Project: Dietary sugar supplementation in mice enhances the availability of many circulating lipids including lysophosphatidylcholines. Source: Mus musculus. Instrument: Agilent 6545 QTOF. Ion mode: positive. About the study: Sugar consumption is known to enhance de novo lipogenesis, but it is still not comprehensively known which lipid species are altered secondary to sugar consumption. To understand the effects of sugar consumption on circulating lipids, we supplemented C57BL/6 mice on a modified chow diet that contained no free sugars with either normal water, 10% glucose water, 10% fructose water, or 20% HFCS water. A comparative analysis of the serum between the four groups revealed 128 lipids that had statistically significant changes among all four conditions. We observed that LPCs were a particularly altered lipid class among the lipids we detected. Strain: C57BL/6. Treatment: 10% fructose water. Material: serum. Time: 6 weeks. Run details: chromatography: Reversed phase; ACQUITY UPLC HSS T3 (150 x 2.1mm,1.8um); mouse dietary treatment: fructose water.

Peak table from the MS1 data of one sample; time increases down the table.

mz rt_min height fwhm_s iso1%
820.6 21.10 3.8e2 12 -
744.5 21.10 3.6e2 10 -
737.8 21.10 3.5e2 4 -
650.6 21.11 1.1e3 5 32
722.5 21.11 6.8e2 13 -
728.5 21.11 5.1e2 16 -
748.5 21.11 3.6e2 8 -
672.6 21.12 9.7e2 3 45
646.6 21.12 3.6e2 3 -
727.5 21.13 1.2e3 12 -
723.5 21.13 3.9e2 13 -
706.5 21.14 5.9e2 14 -
744.6 21.19 6.2e2 2 -
722.6 21.19 5.4e2 9 -
744.5 21.20 5.0e2 5 -
284.3 21.20 4.4e2 15 -
657.5 21.20 2.8e2 3 -
728.6 21.21 1.7e3 8 37
820.6 21.21 5.5e2 6 -
723.6 21.21 4.6e2 11 -
765.6 21.21 4.0e2 4 -
749.5 21.22 1.4e3 7 -
752.6 21.22 2.8e2 3 -
806.7 21.22 4.7e2 9 -
790.7 21.22 3.7e2 5 -
792.7 21.23 1.0e3 7 59
744.6 21.23 9.2e2 4 52
668.7 21.23 4.4e2 7 -
743.5 21.23 3.7e2 5 -
814.7 21.23 3.6e2 3 -
690.6 21.24 5.6e2 5 -
429.4 21.24 4.0e2 5 -
738.8 21.25 4.0e2 3 -
440.4 21.25 3.5e2 4 -
723.7 21.26 1.0e3 6 57
618.6 21.26 7.8e2 5 63
820.6 21.28 7.4e2 5 -
737.7 21.28 4.6e2 7 -
663.5 21.28 3.3e2 8 -
288.9 21.29 3.7e2 7 -
719.5 21.30 4.5e2 8 -
704.6 21.31 1.4e3 9 54
311.2 21.31 4.4e2 5 -
783.7 21.31 4.2e2 6 -
698.6 21.32 9.5e2 7 48
781.7 21.32 7.7e2 6 -
696.6 21.32 4.1e2 4 -
679.6 21.32 3.7e2 4 -
716.4 21.32 3.6e2 9 -
369.4 21.32 1.8e3 8 31
820.6 21.32 7.7e2 2 71
770.7 21.32 3.6e2 5 -
293.2 21.33 1.1e3 6 -
700.6 21.33 3.4e2 7 -
782.7 21.34 9.4e2 6 -
780.7 21.35 1.4e3 6 -
769.7 21.36 9.2e2 7 -
765.6 21.36 5.7e2 18 -
748.5 21.37 3.8e2 8 -
725.6 21.37 3.5e2 6 -
731.6 21.38 4.4e2 8 -
705.6 21.40 1.2e3 6 -
429.4 21.40 3.1e2 4 -
672.4 21.40 3.0e2 5 -
700.6 21.41 4.6e2 2 -
642.5 21.42 5.9e2 6 -
706.6 21.42 4.8e2 12 -
647.6 21.43 1.0e3 5 59
529.5 21.44 1.2e3 6 47
641.5 21.44 1.0e3 6 29
657.5 21.44 4.7e2 3 -
913.7 21.45 3.6e2 6 -
885.7 21.45 2.9e2 2 -
848.5 21.49 4.2e2 35 -
672.5 21.51 3.7e2 4 -
671.5 21.53 8.8e2 7 48
936.6 21.53 4.0e2 12 -
748.5 21.53 2.9e2 4 -
885.7 21.54 2.9e2 4 -
216.9 21.56 3.5e2 7 -
609.6 21.56 3.7e2 5 -
672.6 21.57 1.6e3 2 -
369.4 21.57 4.5e2 10 -
709.6 21.59 5.0e2 12 64
605.5 21.61 7.7e2 7 38
688.6 21.62 4.7e2 5 -
632.6 21.63 1.5e3 6 53
751.8 21.64 1.1e3 5 63
626.6 21.66 6.7e2 6 51
734.6 21.67 4.9e2 4 -
288.9 21.68 3.9e2 8 -
748.5 21.69 2.8e2 8 -
683.6 21.70 3.5e2 3 -
936.6 21.72 2.9e2 5 -
216.9 21.73 4.0e2 18 -
383.3 21.74 9.9e2 6 -
696.6 21.76 7.6e2 6 45
701.5 21.77 1.4e3 5 53
792.6 21.77 3.8e2 5 -
780.7 21.78 1.0e3 5 42
